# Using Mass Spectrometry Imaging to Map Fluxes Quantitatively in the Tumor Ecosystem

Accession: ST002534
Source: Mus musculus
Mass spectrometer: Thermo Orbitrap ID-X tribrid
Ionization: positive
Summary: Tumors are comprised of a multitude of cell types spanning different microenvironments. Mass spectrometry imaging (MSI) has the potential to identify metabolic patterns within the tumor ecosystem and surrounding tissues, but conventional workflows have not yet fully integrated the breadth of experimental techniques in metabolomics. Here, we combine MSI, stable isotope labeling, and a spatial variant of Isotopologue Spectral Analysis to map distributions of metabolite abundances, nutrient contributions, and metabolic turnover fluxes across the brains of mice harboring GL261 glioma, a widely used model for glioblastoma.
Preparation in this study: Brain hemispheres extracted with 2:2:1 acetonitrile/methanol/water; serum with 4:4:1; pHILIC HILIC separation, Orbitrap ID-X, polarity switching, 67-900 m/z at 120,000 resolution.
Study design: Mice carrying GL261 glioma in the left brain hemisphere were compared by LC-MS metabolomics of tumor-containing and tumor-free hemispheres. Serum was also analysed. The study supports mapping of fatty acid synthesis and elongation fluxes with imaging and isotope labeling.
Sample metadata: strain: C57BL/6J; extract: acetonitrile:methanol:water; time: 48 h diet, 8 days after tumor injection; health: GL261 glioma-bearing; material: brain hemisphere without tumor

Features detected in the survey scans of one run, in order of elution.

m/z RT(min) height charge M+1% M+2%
75.010 8.22 2.4e3 - - -
158.958 8.25 1.4e4 - - -
116.143 8.25 1.1e4 - - -
245.077 8.25 8.7e3 - - -
237.937 8.25 4.5e3 - - -
372.114 8.25 4.4e3 - - -
118.086 8.25 3.8e3 - - -
134.045 8.25 3.0e3 - - -
400.244 8.25 2.8e3 - - -
176.965 8.28 1.4e4 - - -
113.107 8.28 6.1e3 - - -
214.927 8.28 5.3e3 - - -
99.055 8.28 4.4e3 - - -
158.956 8.28 3.2e3 - - -
121.086 8.32 9.1e3 - - -
89.060 8.32 7.0e3 - - -
104.107 8.32 6.9e3 - - -
139.018 8.32 5.3e3 - - -
297.082 8.32 3.1e3 - - -
150.055 8.32 2.5e3 - - -
98.983 8.35 1.7e4 - - -
239.967 8.35 1.5e4 - - -
273.955 8.35 5.7e3 - - -
141.051 8.35 4.3e3 - - -
123.080 8.35 4.3e3 - - -
317.015 8.35 3.4e3 - - -
352.925 8.38 2.6e4 - - -
275.988 8.38 1.5e4 - - -
173.478 8.38 1.4e4 - - -
374.905 8.38 1.2e4 - - -
528.886 8.38 8.3e3 - - -
374.910 8.38 4.5e3 - - -
257.973 8.38 3.9e3 - - -
88.233 8.38 3.5e3 - - -
114.055 8.38 2.9e3 - - -
202.177 8.38 2.1e3 - - -
728.809 8.41 3.1e4 - - -
257.978 8.41 3.0e4 1 12 13
880.827 8.41 1.5e4 - - -
550.868 8.41 9.9e3 - - -
255.945 8.41 9.6e3 - - -
199.987 8.41 7.1e3 - - -
390.882 8.41 6.5e3 - - -
116.002 8.41 4.9e3 - - -
217.998 8.41 3.5e3 - - -
154.061 8.41 3.0e3 - - -
536.885 8.41 2.9e3 - - -
596.851 8.41 2.5e3 - - -
550.881 8.44 4.8e4 - - -
411.918 8.44 1.5e4 - - -
145.134 8.44 1.5e4 - - -
158.154 8.44 1.1e4 - - -
770.765 8.44 9.1e3 - - -
147.076 8.44 8.9e3 - - -
139.123 8.44 8.2e3 - - -
352.922 8.44 8.0e3 - - -
299.004 8.44 7.4e3 - - -
113.107 8.44 7.4e3 - - -
86.060 8.44 7.3e3 - - -
103.075 8.44 7.0e3 - - -
116.071 8.44 6.9e3 - - -
566.846 8.44 4.8e3 - - -
163.075 8.44 3.2e3 - - -
78.009 8.44 3.0e3 - - -
464.884 8.44 2.8e3 - - -
77.013 8.44 2.4e3 - - -
408.892 8.44 2.3e3 - - -
194.982 8.44 2.2e3 - - -
130.159 8.48 1.8e4 - - -
114.091 8.48 1.0e4 - - -
93.045 8.48 7.5e3 - - -
95.060 8.48 7.1e3 - - -
392.915 8.48 6.4e3 - - -
280.994 8.48 6.1e3 - - -
188.070 8.48 5.6e3 - - -
84.044 8.48 5.5e3 - - -
157.028 8.48 5.4e3 - - -
152.071 8.48 4.7e3 - - -
100.112 8.48 3.9e3 - - -
142.086 8.48 2.3e3 - - -
834.011 8.48 2.2e3 - - -
414.862 8.51 5.9e3 - - -
729.810 8.51 3.2e3 - - -
151.096 8.51 3.1e3 - - -
116.037 8.51 2.4e3 - - -
204.088 8.51 2.3e3 - - -
726.845 8.54 2.0e4 - - -
619.996 8.54 1.9e4 - - -
131.118 8.54 6.1e3 - - -
139.018 8.54 5.2e3 - - -
202.967 8.54 5.0e3 - - -
123.040 8.54 3.6e3 - - -
250.038 8.54 3.1e3 - - -
155.070 8.54 2.9e3 - - -
390.890 8.54 2.3e3 - - -
194.084 8.57 1.7e4 - - -
606.085 8.57 1.2e4 - - -
215.016 8.57 1.0e4 - - -
123.964 8.57 8.9e3 - - -
89.060 8.57 6.4e3 - - -
210.061 8.57 5.7e3 - - -
795.959 8.57 4.7e3 - - -
170.092 8.57 4.1e3 - - -
84.081 8.57 3.0e3 - - -
72.081 8.60 4.5e3 - - -
289.980 8.60 4.4e3 - - -
139.087 8.60 2.6e3 - - -
236.950 8.60 2.6e3 - - -
214.099 8.60 2.5e3 - - -
110.071 8.63 1.5e4 - - -
95.060 8.63 7.2e3 - - -
80.024 8.63 3.6e3 - - -
130.159 8.67 1.4e4 - - -
405.846 8.67 3.6e3 - - -
164.067 8.67 3.2e3 - - -
136.062 8.70 2.3e4 - - -
306.075 8.70 5.2e3 - - -
118.065 8.70 4.5e3 - - -
75.100 8.70 3.1e3 - - -
81.044 8.73 1.4e4 - - -
121.086 8.73 1.1e4 - - -
152.071 8.73 6.7e3 - - -
89.115 8.73 5.8e3 - - -
157.028 8.73 4.7e3 - - -
193.133 8.73 2.8e3 - - -
551.885 8.73 2.4e3 - - -
456.909 8.76 4.9e3 - - -
240.071 8.76 4.0e3 - - -
406.146 8.76 3.4e3 - - -
114.091 8.80 1.2e4 - - -
245.027 8.80 6.6e3 - - -
152.082 8.80 3.8e3 - - -
372.113 8.80 2.3e3 - - -
145.134 8.83 1.3e4 - - -
527.034 8.83 8.0e3 - - -
103.075 8.83 6.1e3 - - -
516.967 8.83 6.0e3 - - -
100.112 8.83 5.1e3 - - -
116.071 8.83 4.9e3 - - -
78.009 8.83 3.3e3 - - -
121.086 8.86 8.9e3 - - -
95.060 8.86 6.1e3 - - -
139.018 8.86 5.2e3 - - -
528.887 8.86 4.7e3 - - -
341.003 8.86 4.4e3 - - -
198.949 8.86 4.0e3 - - -
114.055 8.86 3.1e3 - - -
154.086 8.86 2.9e3 - - -
104.106 8.89 3.3e4 - - -
112.051 8.89 1.1e4 - - -
83.060 8.89 1.0e4 - - -
184.073 8.89 7.9e3 - - -
132.102 8.89 6.5e3 - - -
89.060 8.89 5.5e3 - - -
123.080 8.89 5.3e3 - - -
134.117 8.89 3.7e3 - - -
129.066 8.89 3.5e3 - - -
395.891 8.89 2.4e3 - - -
152.107 8.89 2.2e3 - - -
146.980 8.92 4.5e4 - - -
110.071 8.92 1.7e4 - - -
260.197 8.92 1.4e4 - - -
90.091 8.92 1.3e4 - - -
114.091 8.92 9.5e3 - - -
188.070 8.92 6.5e3 - - -
111.092 8.92 5.1e3 - - -
137.046 8.92 3.1e3 - - -
142.086 8.92 2.2e3 - - -
74.096 8.96 2.0e4 - - -
121.966 8.96 1.7e4 - - -
353.003 8.96 7.3e3 - - -
86.060 8.96 5.7e3 - - -
139.018 8.96 5.2e3 - - -
72.081 8.96 5.1e3 - - -
206.154 8.96 4.1e3 - - -
640.046 8.99 2.8e4 1 17 -
139.123 8.99 8.9e3 - - -
714.560 8.99 7.8e3 - - -
662.027 8.99 4.7e3 - - -
205.155 8.99 3.6e3 - - -
88.076 9.02 6.7e3 - - -
95.060 9.02 5.3e3 - - -
75.055 9.02 2.3e3 - - -
714.644 9.05 1.0e4 - - -
340.019 9.05 9.3e3 - - -
322.992 9.05 9.1e3 - - -
779.610 9.05 7.2e3 - - -
151.096 9.05 4.4e3 - - -
106.111 9.08 2.1e4 - - -
105.109 9.08 1.8e4 - - -
114.091 9.08 8.8e3 - - -
87.044 9.08 8.3e3 - - -
86.096 9.08 7.2e3 - - -
104.080 9.08 6.6e3 - - -
104.133 9.08 6.3e3 - - -
111.055 9.08 5.7e3 - - -
104.120 9.08 4.8e3 - - -
104.094 9.08 4.7e3 - - -
113.071 9.08 4.6e3 - - -
103.075 9.08 3.9e3 - - -
96.044 9.08 3.9e3 - - -
104.169 9.08 3.6e3 - - -
104.074 9.08 3.5e3 - - -
396.891 9.08 3.0e3 - - -
104.102 9.12 2.0e4 - - -
88.076 9.12 1.2e4 - - -
131.118 9.12 8.5e3 - - -
158.154 9.12 8.4e3 - - -
779.519 9.12 7.4e3 - - -
99.055 9.12 6.0e3 - - -
90.055 9.12 5.7e3 - - -
104.093 9.12 5.1e3 - - -
107.060 9.12 4.7e3 - - -
471.884 9.12 4.0e3 - - -
104.425 9.12 2.9e3 - - -
394.891 9.15 4.4e4 - - -
523.998 9.15 2.5e4 - - -
173.478 9.15 2.5e4 - - -
104.117 9.15 9.6e3 - - -
393.907 9.15 9.0e3 - - -
104.113 9.15 8.5e3 - - -
104.098 9.15 8.0e3 - - -
614.773 9.15 7.3e3 - - -
104.133 9.15 6.3e3 - - -
104.079 9.15 6.1e3 - - -
104.116 9.15 6.0e3 - - -
104.118 9.15 6.0e3 - - -
104.099 9.15 5.9e3 - - -
104.096 9.15 5.7e3 - - -
92.032 9.15 4.5e3 - - -
104.137 9.15 3.6e3 - - -
173.477 9.18 2.8e4 - - -
93.040 9.18 1.0e4 - - -
121.086 9.18 1.0e4 - - -
104.114 9.18 8.1e3 - - -
104.099 9.18 7.4e3 - - -
214.927 9.18 6.7e3 - - -
100.076 9.18 6.7e3 - - -
100.112 9.18 5.3e3 - - -
128.082 9.18 3.4e3 - - -
90.021 9.18 2.9e3 - - -
104.089 9.18 2.6e3 - - -
194.084 9.21 1.3e4 - - -
750.791 9.21 1.2e4 - - -
714.728 9.21 5.9e3 - - -
714.893 9.21 5.2e3 - - -
341.003 9.24 1.6e4 - - -
145.133 9.24 1.0e4 - - -
265.112 9.24 5.7e3 - - -
104.114 9.24 4.7e3 - - -
103.131 9.24 3.3e3 - - -
238.935 9.24 3.0e3 - - -
352.928 9.27 4.2e4 - - -
130.159 9.27 1.5e4 - - -
164.128 9.27 1.5e4 - - -
114.091 9.27 1.0e4 - - -
115.087 9.27 8.8e3 - - -
93.045 9.27 7.5e3 - - -
132.056 9.27 4.5e3 - - -
116.002 9.27 3.9e3 - - -
80.045 9.27 3.5e3 - - -
125.071 9.27 3.5e3 - - -
139.050 9.27 3.5e3 - - -
127.087 9.27 3.3e3 - - -
98.060 9.27 3.1e3 - - -
126.103 9.31 9.9e3 - - -
109.076 9.31 8.9e3 - - -
121.086 9.31 8.5e3 - - -
87.044 9.31 8.2e3 - - -
116.071 9.31 6.6e3 - - -
103.075 9.31 5.8e3 - - -
259.975 9.31 2.3e3 - - -
132.077 9.37 1.4e4 - - -
184.073 9.37 6.6e3 - - -
123.100 9.37 6.6e3 - - -
127.050 9.37 2.4e3 - - -
97.991 9.40 4.6e3 - - -
106.053 9.40 4.6e3 - - -
134.012 9.40 2.7e3 - - -
133.063 9.40 2.6e3 - - -
105.045 9.44 1.5e4 - - -
178.975 9.44 1.4e4 - - -
109.076 9.44 1.1e4 - - -
152.071 9.44 8.3e3 - - -
158.154 9.44 7.4e3 - - -
90.055 9.44 3.3e3 - - -
160.097 9.44 2.4e3 - - -
212.092 9.47 3.7e4 - - -
157.028 9.47 4.4e3 - - -
137.046 9.47 3.0e3 - - -
139.123 9.50 8.1e3 - - -
170.118 9.50 4.6e3 - - -
99.055 9.50 3.8e3 - - -
91.054 9.50 3.7e3 - - -
175.144 9.50 3.4e3 - - -
149.023 9.50 2.7e3 - - -
170.092 9.50 2.6e3 - - -
105.055 9.50 2.4e3 - - -
190.067 9.50 2.3e3 - - -
88.112 9.53 3.3e4 - - -
104.071 9.53 1.8e4 - - -
145.134 9.53 1.5e4 - - -
253.965 9.53 1.2e4 - - -
121.086 9.53 9.6e3 - - -
112.050 9.53 8.4e3 - - -
72.081 9.53 4.3e3 - - -
103.955 9.53 4.1e3 - - -
84.081 9.53 2.7e3 - - -
596.851 9.53 2.3e3 - - -
95.060 9.57 6.3e3 - - -
88.076 9.57 4.8e3 - - -
74.060 9.57 3.1e3 - - -
124.087 9.57 2.5e3 - - -
212.092 9.60 4.3e4 - - -
122.095 9.60 1.9e4 - - -
130.159 9.63 1.6e4 - - -
115.087 9.63 8.1e3 - - -
154.086 9.63 3.0e3 - - -
198.149 9.63 2.4e3 - - -
102.128 9.66 4.7e4 - - -
74.096 9.66 2.4e4 - - -
203.150 9.66 1.5e4 - - -
104.037 9.66 1.5e4 - - -
152.071 9.66 9.3e3 - - -
112.051 9.66 9.2e3 - - -
121.086 9.66 9.0e3 - - -
139.123 9.66 8.1e3 - - -
123.100 9.66 7.7e3 - - -
113.107 9.66 7.2e3 - - -
100.076 9.66 6.4e3 - - -
130.050 9.66 6.1e3 - - -
103.075 9.66 6.0e3 - - -
86.060 9.66 5.4e3 - - -
84.044 9.66 4.9e3 - - -
99.055 9.66 3.9e3 - - -
126.091 9.66 3.2e3 - - -
123.040 9.66 3.2e3 - - -
590.800 9.66 2.5e3 - - -
103.956 9.73 5.0e3 - - -
130.086 9.73 3.7e3 - - -
162.009 9.73 2.8e3 - - -
108.068 9.73 2.4e3 - - -
80.049 9.76 1.9e4 - - -
164.128 9.76 9.6e3 - - -
123.964 9.76 9.0e3 - - -
306.082 9.76 7.7e3 - - -
97.991 9.76 4.4e3 - - -
157.028 9.76 4.1e3 - - -
107.060 9.76 2.9e3 - - -
395.891 9.76 2.4e3 - - -
214.099 9.76 2.4e3 - - -
190.107 9.79 9.5e3 - - -
87.044 9.79 8.2e3 - - -
113.107 9.79 8.1e3 - - -
551.884 9.79 2.3e3 - - -
146.980 9.83 4.7e4 - - -
86.096 9.83 5.0e3 - - -
352.928 9.86 4.6e4 - - -
212.092 9.86 4.2e4 - - -
322.077 9.86 4.0e4 1 11 -
173.478 9.86 1.0e4 - - -
344.059 9.86 7.8e3 - - -
236.934 9.86 7.3e3 - - -
367.135 9.86 6.8e3 - - -
130.086 9.86 6.7e3 - - -
304.066 9.86 6.0e3 - - -
163.133 9.86 4.3e3 - - -
202.924 9.86 3.1e3 - - -
189.157 9.89 1.9e4 - - -
176.966 9.89 1.5e4 - - -
86.096 9.89 3.6e3 - - -
714.811 9.89 3.1e3 - - -
390.891 9.89 3.0e3 - - -
204.089 9.89 2.5e3 - - -
618.790 9.89 2.3e3 - - -
177.975 9.92 9.5e3 - - -
89.060 9.92 6.3e3 - - -
132.102 9.92 5.5e3 - - -
123.080 9.92 4.6e3 - - -
84.081 9.92 4.6e3 - - -
131.118 9.96 6.6e3 - - -
93.045 9.96 5.7e3 - - -
90.055 9.96 3.1e3 - - -
80.024 9.99 2.2e3 - - -
139.123 10.02 1.0e4 - - -
114.091 10.02 9.4e3 - - -
121.086 10.02 8.4e3 - - -
86.060 10.02 6.9e3 - - -
100.112 10.02 5.6e3 - - -
129.102 10.02 2.9e3 - - -
112.076 10.02 2.8e3 - - -
352.928 10.05 3.3e4 - - -
112.051 10.05 8.4e3 - - -
72.081 10.05 6.6e3 - - -
116.143 10.05 5.7e3 - - -
184.181 10.05 2.4e3 - - -
136.076 10.05 2.1e3 - - -
115.087 10.09 9.5e3 - - -
123.964 10.09 8.6e3 - - -
83.060 10.09 7.8e3 - - -
